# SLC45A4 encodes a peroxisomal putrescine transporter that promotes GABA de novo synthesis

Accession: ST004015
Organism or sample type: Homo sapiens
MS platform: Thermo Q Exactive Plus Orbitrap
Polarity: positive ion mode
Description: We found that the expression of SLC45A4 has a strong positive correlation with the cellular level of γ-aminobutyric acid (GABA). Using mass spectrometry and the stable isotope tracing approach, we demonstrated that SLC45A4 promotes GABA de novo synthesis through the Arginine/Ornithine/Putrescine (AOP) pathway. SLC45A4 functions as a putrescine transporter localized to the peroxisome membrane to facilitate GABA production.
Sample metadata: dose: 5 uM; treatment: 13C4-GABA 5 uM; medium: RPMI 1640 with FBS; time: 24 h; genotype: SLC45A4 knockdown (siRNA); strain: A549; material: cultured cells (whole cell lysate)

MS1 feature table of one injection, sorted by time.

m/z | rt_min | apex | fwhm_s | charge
205.097 | 3.70 | 2.5e5 | 14 | 1
175.913 | 3.70 | 1.4e5 | 20 | -
231.874 | 3.70 | 8.0e4 | 19 | -
307.860 | 3.70 | 3.7e4 | 13 | -
196.992 | 3.70 | 3.3e4 | 15 | -
214.942 | 3.71 | 2.2e5 | 24 | -
215.125 | 3.71 | 1.0e5 | 48 | -
223.096 | 3.71 | 3.3e4 | 219 | -
256.909 | 3.71 | 3.1e4 | 17 | -
297.935 | 3.72 | 4.5e4 | 28 | -
153.090 | 3.72 | 4.1e4 | 28 | -
159.091 | 3.72 | 1.7e5 | 12 | -
233.871 | 3.72 | 7.5e4 | 20 | -
222.112 | 3.72 | 3.3e4 | 111 | -
84.064 | 3.72 | 3.2e4 | 3 | -
235.868 | 3.73 | 3.5e4 | 15 | -
300.992 | 3.73 | 3.1e4 | 18 | -
368.264 | 3.74 | 4.5e4 | 218 | -
401.206 | 3.74 | 3.9e4 | 35 | -
194.153 | 3.74 | 3.4e4 | 36 | -
406.955 | 3.74 | 3.2e4 | 7 | -
532.160 | 3.74 | 3.0e4 | 51 | -
332.133 | 3.75 | 3.9e4 | 9 | -
353.016 | 3.75 | 3.4e4 | 7 | -
294.060 | 3.76 | 3.3e4 | 8 | -
372.048 | 3.76 | 2.9e4 | 6 | -
311.031 | 3.76 | 6.6e4 | 7 | -
404.958 | 3.76 | 4.3e4 | 9 | -
193.002 | 3.76 | 3.2e4 | 59 | -
545.144 | 3.76 | 3.1e4 | 6 | -
140.037 | 3.77 | 2.2e5 | 8 | -
272.079 | 3.77 | 1.7e5 | 9 | -
412.070 | 3.77 | 8.6e4 | 10 | -
211.096 | 3.77 | 6.2e4 | 195 | -
192.845 | 3.77 | 4.5e4 | 16 | -
186.112 | 3.77 | 4.3e4 | 235 | -
431.065 | 3.77 | 3.3e4 | 6 | -
271.060 | 3.78 | 5.1e4 | 9 | -
185.164 | 3.78 | 3.9e4 | 13 | -
288.087 | 3.78 | 3.3e4 | 6 | -
371.044 | 3.78 | 6.9e4 | 9 | -
298.995 | 3.81 | 7.2e4 | 33 | -
199.957 | 3.81 | 6.5e4 | 33 | -
251.046 | 3.81 | 3.9e4 | 61 | -
197.960 | 3.82 | 1.8e5 | 41 | -
437.345 | 3.82 | 3.1e4 | 21 | -
331.905 | 3.83 | 4.4e4 | 21 | -
156.934 | 3.83 | 2.9e4 | 23 | -
444.379 | 3.84 | 8.0e4 | 30 | -
84.064 | 3.85 | 3.0e4 | 8 | -
180.950 | 3.87 | 3.4e4 | 34 | -
272.962 | 3.88 | 3.6e4 | 20 | -
214.987 | 3.89 | 8.9e4 | 29 | -
141.998 | 3.91 | 3.0e4 | 22 | -
175.001 | 3.91 | 7.3e4 | 34 | -
120.081 | 3.92 | 2.5e5 | 16 | -
204.016 | 3.92 | 3.7e4 | 41 | -
98.072 | 3.93 | 3.6e4 | 125 | -
185.080 | 3.93 | 3.4e4 | 54 | -
177.007 | 3.94 | 4.2e4 | 42 | -
538.880 | 3.94 | 4.5e4 | 27 | -
159.970 | 3.94 | 3.5e4 | 33 | -
260.044 | 3.95 | 3.7e4 | 43 | -
102.034 | 3.96 | 3.5e4 | 44 | -
264.054 | 3.96 | 6.3e4 | 15 | -
133.101 | 3.96 | 3.0e4 | 206 | -
139.988 | 3.97 | 5.7e4 | 33 | -
183.032 | 3.97 | 4.6e4 | 38 | -
202.000 | 3.97 | 3.6e4 | 23 | -
242.052 | 3.98 | 8.7e4 | 36 | -
118.065 | 3.98 | 4.9e4 | 138 | -
256.984 | 3.98 | 5.4e4 | 24 | -
238.987 | 3.98 | 4.8e4 | 37 | -
186.043 | 3.98 | 3.1e4 | 33 | -
112.979 | 3.99 | 4.0e4 | 37 | -
162.969 | 3.99 | 3.0e4 | 23 | -
199.135 | 3.99 | 1.7e5 | 13 | -
101.079 | 3.99 | 3.5e4 | 130 | -
207.992 | 3.99 | 3.4e4 | 25 | -
324.201 | 3.99 | 3.0e4 | 84 | -
142.035 | 4.00 | 9.7e4 | 42 | -
182.026 | 4.00 | 9.2e4 | 43 | -
143.995 | 4.00 | 8.5e4 | 41 | -
163.968 | 4.00 | 7.3e4 | 28 | -
233.078 | 4.00 | 6.3e4 | 110 | -
202.056 | 4.00 | 4.9e4 | 35 | -
267.171 | 4.00 | 3.7e4 | 197 | -
176.996 | 4.00 | 3.0e4 | 28 | -
84.064 | 4.00 | 2.9e4 | 80 | -
206.992 | 4.01 | 2.3e5 | 29 | -
184.045 | 4.01 | 1.9e5 | 37 | -
339.017 | 4.01 | 1.8e5 | 30 | -
154.005 | 4.01 | 9.5e4 | 41 | -
282.013 | 4.01 | 6.3e4 | 25 | -
355.949 | 4.01 | 3.5e4 | 31 | -
314.922 | 4.01 | 3.3e4 | 28 | -
124.024 | 4.02 | 1.9e5 | 38 | -
208.990 | 4.02 | 1.7e5 | 28 | -
157.974 | 4.02 | 8.6e4 | 32 | -
203.995 | 4.03 | 1.1e5 | 32 | -
256.964 | 4.03 | 5.5e4 | 26 | -
206.077 | 4.03 | 1.9e5 | 32 | -
173.078 | 4.03 | 1.3e5 | 38 | -
419.274 | 4.03 | 1.1e5 | 30 | -
223.058 | 4.03 | 7.9e4 | 36 | -
168.052 | 4.03 | 4.1e4 | 29 | -
202.013 | 4.03 | 3.2e4 | 19 | -
254.996 | 4.03 | 2.9e4 | 33 | -
201.026 | 4.04 | 1.1e5 | 41 | -
281.029 | 4.04 | 7.0e4 | 29 | -
139.018 | 4.04 | 5.0e4 | 36 | -
227.069 | 4.04 | 3.0e4 | 20 | -
183.061 | 4.04 | 6.4e4 | 31 | -
205.993 | 4.04 | 4.9e4 | 32 | -
165.965 | 4.04 | 4.7e4 | 24 | -
167.055 | 4.04 | 4.0e4 | 32 | -
208.075 | 4.04 | 3.0e4 | 18 | -
572.934 | 4.05 | 4.7e4 | 27 | -
169.105 | 4.05 | 3.9e4 | 12 | -
104.993 | 4.06 | 2.2e5 | 28 | -
225.072 | 4.06 | 1.8e5 | 35 | -
578.904 | 4.06 | 1.0e5 | 24 | -
323.039 | 4.06 | 9.3e4 | 26 | -
552.909 | 4.06 | 8.4e4 | 27 | -
569.936 | 4.06 | 4.8e4 | 29 | -
202.994 | 4.06 | 7.7e4 | 32 | -
130.097 | 4.06 | 5.6e4 | 7 | -
158.972 | 4.07 | 4.5e4 | 28 | -
183.024 | 4.08 | 9.0e4 | 42 | -
200.004 | 4.08 | 8.3e4 | 22 | -
158.996 | 4.08 | 7.8e4 | 39 | -
159.015 | 4.08 | 3.4e4 | 47 | -
571.931 | 4.08 | 2.3e5 | 28 | -
537.878 | 4.08 | 2.1e5 | 25 | -
225.029 | 4.08 | 1.8e5 | 25 | -
200.033 | 4.08 | 6.0e4 | 99 | -
97.992 | 4.08 | 4.1e4 | 40 | -
189.018 | 4.08 | 3.0e4 | 26 | -
126.022 | 4.08 | 2.9e4 | 22 | -
535.882 | 4.09 | 3.6e4 | 27 | -
168.025 | 4.09 | 3.8e4 | 24 | -
341.991 | 4.09 | 3.8e4 | 21 | -
199.169 | 4.11 | 4.2e4 | 231 | -
142.976 | 4.12 | 3.6e4 | 20 | -
341.941 | 4.13 | 2.9e4 | 13 | -
382.968 | 4.15 | 3.5e4 | 20 | -
238.165 | 4.19 | 3.7e4 | 207 | -
540.889 | 4.19 | 3.1e4 | 38 | -
88.051 | 4.20 | 6.8e4 | 6 | -
238.937 | 4.20 | 6.6e4 | 40 | -
167.169 | 4.21 | 1.3e5 | 50 | -
102.034 | 4.24 | 3.4e4 | 54 | -
174.149 | 4.28 | 1.8e5 | 60 | -
313.835 | 4.28 | 7.7e4 | 36 | -
121.124 | 4.28 | 5.6e4 | 6 | -
110.060 | 4.30 | 4.3e4 | 231 | -
464.373 | 4.30 | 3.0e4 | 59 | -
320.341 | 4.31 | 5.6e4 | 36 | -
116.107 | 4.32 | 6.7e4 | 79 | -
293.078 | 4.32 | 5.7e4 | 16 | -
420.970 | 4.32 | 4.7e4 | 27 | -
334.054 | 4.34 | 3.0e4 | 15 | -
271.096 | 4.34 | 6.1e4 | 14 | -
255.118 | 4.35 | 3.1e4 | 14 | -
322.989 | 4.37 | 4.4e4 | 38 | -
337.104 | 4.38 | 7.3e4 | 76 | -
299.110 | 4.40 | 5.3e4 | 34 | -
419.274 | 4.41 | 1.0e5 | 9 | 1
187.191 | 4.41 | 3.8e4 | 63 | -
262.113 | 4.41 | 3.1e4 | 37 | -
313.333 | 4.42 | 1.6e5 | 37 | -
401.206 | 4.42 | 3.2e4 | 13 | -
344.984 | 4.42 | 3.1e4 | 36 | -
302.973 | 4.45 | 3.0e4 | 34 | -
261.109 | 4.47 | 1.9e5 | 68 | -
364.016 | 4.47 | 3.5e4 | 32 | -
306.263 | 4.49 | 4.0e4 | 110 | -
180.159 | 4.49 | 3.8e4 | 203 | -
107.120 | 4.49 | 5.4e4 | 45 | -
322.185 | 4.50 | 2.4e5 | 97 | -
90.092 | 4.50 | 1.5e5 | 31 | -
89.071 | 4.50 | 1.5e5 | 134 | -
248.965 | 4.50 | 7.0e4 | 13 | -
91.441 | 4.50 | 5.7e4 | 22 | -
115.118 | 4.50 | 4.9e4 | 40 | -
292.284 | 4.50 | 4.8e4 | 104 | -
249.206 | 4.50 | 3.5e4 | 79 | -
267.195 | 4.50 | 3.3e4 | 187 | -
383.203 | 4.51 | 2.4e5 | 71 | 1
114.128 | 4.51 | 1.7e5 | 51 | -
102.128 | 4.51 | 1.6e5 | 120 | -
149.013 | 4.51 | 9.1e4 | 41 | -
191.164 | 4.51 | 4.9e4 | 78 | -
207.989 | 4.51 | 8.1e4 | 13 | -
365.135 | 4.51 | 6.1e4 | 38 | -
324.951 | 4.51 | 3.6e4 | 14 | -
166.963 | 4.51 | 3.3e4 | 12 | -
279.919 | 4.52 | 5.5e4 | 100 | -
128.953 | 4.53 | 1.0e5 | 32 | -
159.185 | 4.53 | 7.0e4 | 46 | -
306.080 | 4.53 | 3.0e4 | 10 | -
217.107 | 4.53 | 1.7e5 | 119 | -
182.138 | 4.53 | 3.0e4 | 56 | -
160.133 | 4.54 | 1.3e5 | 22 | -
324.216 | 4.54 | 7.2e4 | 34 | -
262.165 | 4.54 | 4.7e4 | 101 | -
285.188 | 4.54 | 3.8e4 | 95 | -
183.078 | 4.54 | 3.0e4 | 24 | -
284.098 | 4.55 | 8.7e4 | 12 | -
280.175 | 4.55 | 3.6e4 | 102 | -
167.013 | 4.55 | 2.0e5 | 17 | -
130.123 | 4.55 | 2.9e4 | 63 | -
125.986 | 4.56 | 6.3e4 | 15 | -
437.345 | 4.56 | 4.3e4 | 64 | -
320.843 | 4.56 | 3.4e4 | 27 | -
111.055 | 4.56 | 3.2e4 | 131 | -
196.118 | 4.57 | 3.6e4 | 210 | -
284.185 | 4.57 | 2.3e5 | 98 | -
142.086 | 4.57 | 3.3e4 | 97 | -
195.011 | 4.58 | 4.3e4 | 7 | -
115.075 | 4.58 | 3.6e4 | 218 | -
353.000 | 4.59 | 5.4e4 | 10 | -
277.014 | 4.59 | 3.0e4 | 7 | -
368.977 | 4.60 | 7.7e4 | 11 | -
292.991 | 4.60 | 6.8e4 | 8 | -
328.001 | 4.60 | 3.9e4 | 10 | -
236.038 | 4.60 | 3.8e4 | 9 | -
252.015 | 4.61 | 6.9e4 | 8 | -
151.011 | 4.62 | 4.1e4 | 42 | -
416.373 | 4.63 | 9.8e4 | 93 | -
125.071 | 4.65 | 7.2e4 | 160 | -
408.285 | 4.65 | 3.8e4 | 91 | -
448.290 | 4.65 | 2.9e4 | 49 | -
436.341 | 4.67 | 1.5e5 | 65 | -
323.189 | 4.67 | 3.9e4 | 77 | -
128.071 | 4.68 | 3.0e4 | 66 | -
329.243 | 4.69 | 5.3e4 | 92 | -
372.065 | 4.70 | 3.0e4 | 54 | -
560.191 | 4.72 | 3.0e4 | 60 | -
293.078 | 4.73 | 5.4e4 | 14 | -
407.283 | 4.75 | 2.4e5 | 96 | -
80.050 | 4.75 | 3.1e4 | 113 | -
255.118 | 4.76 | 3.1e4 | 14 | -
271.096 | 4.76 | 6.3e4 | 16 | -
87.100 | 4.77 | 3.6e4 | 18 | -
389.214 | 4.78 | 6.9e4 | 76 | -
273.253 | 4.78 | 6.6e4 | 66 | -
432.387 | 4.78 | 5.3e4 | 66 | -
133.105 | 4.80 | 1.9e5 | 18 | -
571.931 | 4.80 | 1.0e5 | 25 | -
322.989 | 4.81 | 3.8e4 | 37 | -
353.116 | 4.82 | 3.7e4 | 8 | -
555.907 | 4.84 | 3.9e4 | 26 | -
552.909 | 4.84 | 3.8e4 | 24 | -
578.904 | 4.84 | 3.6e4 | 26 | -
202.013 | 4.85 | 3.0e4 | 37 | -
166.122 | 4.87 | 6.0e4 | 11 | -
242.099 | 4.87 | 5.5e4 | 8 | -
274.273 | 4.89 | 3.2e4 | 78 | -
225.029 | 4.89 | 2.0e5 | 44 | -
224.979 | 4.89 | 1.3e5 | 64 | -
282.013 | 4.90 | 3.1e4 | 24 | -
341.991 | 4.91 | 2.9e4 | 32 | -
254.159 | 4.91 | 3.2e4 | 46 | -
355.259 | 4.93 | 3.1e4 | 28 | -
98.060 | 4.94 | 3.2e4 | 165 | -
214.987 | 4.96 | 6.8e4 | 40 | -
184.133 | 4.96 | 3.2e4 | 161 | -
218.154 | 4.96 | 3.8e4 | 115 | -
164.119 | 4.97 | 3.4e4 | 6 | -
537.878 | 4.98 | 8.0e4 | 24 | -
238.943 | 4.98 | 4.4e4 | 96 | -
554.904 | 4.98 | 1.9e5 | 24 | -
165.125 | 4.98 | 6.7e4 | 8 | -
431.384 | 4.99 | 1.9e5 | 91 | -
219.142 | 4.99 | 3.9e4 | 10 | -
164.078 | 5.01 | 6.9e4 | 135 | -
243.083 | 5.01 | 3.6e4 | 66 | -
296.206 | 5.01 | 3.4e4 | 191 | -
152.054 | 5.01 | 3.1e4 | 14 | -
282.191 | 5.01 | 2.9e4 | 16 | -
133.032 | 5.03 | 6.9e4 | 17 | -
153.077 | 5.03 | 3.8e4 | 19 | -
165.091 | 5.04 | 3.9e4 | 223 | -
209.052 | 5.04 | 3.4e4 | 41 | -
297.103 | 5.04 | 4.9e4 | 14 | -
319.084 | 5.04 | 3.4e4 | 17 | -
142.976 | 5.04 | 3.3e4 | 47 | -
140.076 | 5.04 | 3.3e4 | 15 | -
322.258 | 5.04 | 3.0e4 | 181 | -
240.098 | 5.05 | 6.4e4 | 18 | -
278.058 | 5.05 | 5.8e4 | 18 | -
322.059 | 5.05 | 4.4e4 | 19 | -
532.160 | 5.05 | 3.0e4 | 36 | -
112.103 | 5.06 | 1.6e5 | 17 | -
256.076 | 5.06 | 9.7e4 | 18 | -
128.098 | 5.06 | 4.0e4 | 20 | -
278.108 | 5.06 | 5.0e4 | 16 | -
262.080 | 5.06 | 4.3e4 | 16 | -
227.211 | 5.06 | 3.0e4 | 69 | -
159.112 | 5.07 | 2.4e5 | 22 | 1
156.093 | 5.07 | 1.4e5 | 15 | -
160.104 | 5.08 | 1.7e5 | 19 | -
232.169 | 5.08 | 4.9e4 | 196 | -
229.068 | 5.08 | 3.2e4 | 115 | -
206.138 | 5.08 | 3.7e4 | 167 | -
237.082 | 5.08 | 3.3e4 | 17 | -
125.076 | 5.09 | 4.3e4 | 17 | -
300.077 | 5.09 | 3.4e4 | 17 | -
214.180 | 5.09 | 3.2e4 | 117 | -
225.196 | 5.09 | 3.1e4 | 181 | -
372.065 | 5.09 | 2.9e4 | 4 | -
324.274 | 5.11 | 4.4e4 | 231 | -
110.088 | 5.11 | 2.2e5 | 20 | -
142.122 | 5.13 | 3.3e4 | 166 | -
336.310 | 5.13 | 5.2e4 | 63 | -
227.183 | 5.13 | 2.9e4 | 28 | -
114.161 | 5.14 | 3.4e4 | 8 | -
186.148 | 5.14 | 3.3e4 | 97 | -
112.157 | 5.14 | 2.6e5 | 9 | -
380.253 | 5.14 | 4.0e4 | 66 | -
309.282 | 5.14 | 3.2e4 | 96 | -
182.009 | 5.14 | 3.0e4 | 87 | -
185.080 | 5.15 | 3.2e4 | 43 | -
304.284 | 5.16 | 3.2e4 | 19 | -
244.263 | 5.19 | 3.7e4 | 80 | -
162.907 | 5.19 | 6.5e4 | 72 | -
296.170 | 5.19 | 3.0e4 | 94 | -
107.967 | 5.20 | 1.5e5 | 47 | -
191.128 | 5.20 | 5.4e4 | 215 | -
181.133 | 5.20 | 3.1e4 | 22 | -
249.169 | 5.21 | 2.9e4 | 150 | -
266.196 | 5.21 | 3.7e4 | 128 | -
139.050 | 5.22 | 8.3e4 | 19 | -
420.278 | 5.25 | 5.9e4 | 23 | -
286.248 | 5.25 | 4.5e4 | 28 | -
219.174 | 5.25 | 9.6e4 | 54 | -
401.206 | 5.25 | 7.7e4 | 34 | -
296.242 | 5.25 | 5.4e4 | 28 | -
109.101 | 5.25 | 3.0e4 | 13 | -
324.237 | 5.25 | 2.9e4 | 20 | -
268.211 | 5.26 | 4.3e4 | 224 | -
246.094 | 5.26 | 2.0e5 | 8 | -
238.201 | 5.27 | 2.0e5 | 104 | -
444.379 | 5.27 | 1.4e5 | 22 | 1
230.247 | 5.27 | 8.9e4 | 14 | -
265.955 | 5.27 | 7.8e4 | 62 | -
168.025 | 5.27 | 4.4e4 | 58 | -
322.080 | 5.27 | 4.2e4 | 13 | -
208.154 | 5.27 | 4.0e4 | 227 | -
120.056 | 5.28 | 3.5e4 | 222 | -
237.196 | 5.28 | 3.3e4 | 22 | -
128.107 | 5.28 | 4.5e4 | 239 | -
167.106 | 5.28 | 4.3e4 | 230 | -
200.201 | 5.29 | 1.6e5 | 110 | 1
176.139 | 5.30 | 1.8e5 | 11 | -
194.146 | 5.30 | 5.6e4 | 176 | -
252.144 | 5.30 | 3.3e4 | 219 | -
173.128 | 5.30 | 3.1e4 | 48 | -
156.138 | 5.31 | 1.5e5 | 13 | -
193.002 | 5.31 | 7.4e4 | 9 | -
182.138 | 5.31 | 3.8e4 | 11 | -
144.175 | 5.31 | 3.5e4 | 20 | -
237.169 | 5.32 | 3.2e4 | 30 | -
157.083 | 5.32 | 5.8e4 | 15 | -
162.076 | 5.32 | 2.9e4 | 8 | -
273.167 | 5.33 | 5.5e4 | 65 | -
172.097 | 5.33 | 5.3e4 | 180 | -
155.118 | 5.33 | 3.1e4 | 103 | -
174.185 | 5.33 | 3.0e4 | 7 | -
197.008 | 5.34 | 3.1e4 | 16 | -
200.128 | 5.35 | 6.4e4 | 138 | -
179.128 | 5.35 | 3.5e4 | 115 | -
432.280 | 5.36 | 3.1e4 | 9 | -
166.107 | 5.37 | 1.1e5 | 12 | -
302.243 | 5.38 | 5.0e4 | 9 | -
388.253 | 5.38 | 4.0e4 | 12 | -
419.274 | 5.39 | 2.6e5 | 25 | -
344.227 | 5.39 | 4.8e4 | 15 | -
162.008 | 5.39 | 5.5e4 | 22 | -
335.181 | 5.39 | 4.0e4 | 26 | -
185.117 | 5.39 | 3.0e4 | 20 | -
180.109 | 5.40 | 3.3e4 | 17 | -
373.175 | 5.41 | 3.3e4 | 21 | -
382.968 | 5.42 | 3.7e4 | 62 | -
449.336 | 5.42 | 3.3e4 | 28 | -
114.161 | 5.42 | 5.2e4 | 5 | -
157.170 | 5.43 | 5.7e4 | 7 | -
344.983 | 5.43 | 3.2e4 | 17 | -
296.956 | 5.43 | 3.0e4 | 24 | -
228.159 | 5.43 | 2.9e4 | 19 | -
302.973 | 5.43 | 2.9e4 | 10 | -
240.180 | 5.43 | 1.9e5 | 64 | 1
282.932 | 5.43 | 4.8e4 | 89 | -
302.030 | 5.44 | 3.7e4 | 9 | -
266.955 | 5.44 | 3.2e4 | 22 | -
173.078 | 5.45 | 1.3e5 | 27 | -
341.941 | 5.45 | 3.1e4 | 25 | -
224.127 | 5.45 | 3.6e4 | 56 | -
158.117 | 5.45 | 3.3e4 | 32 | -
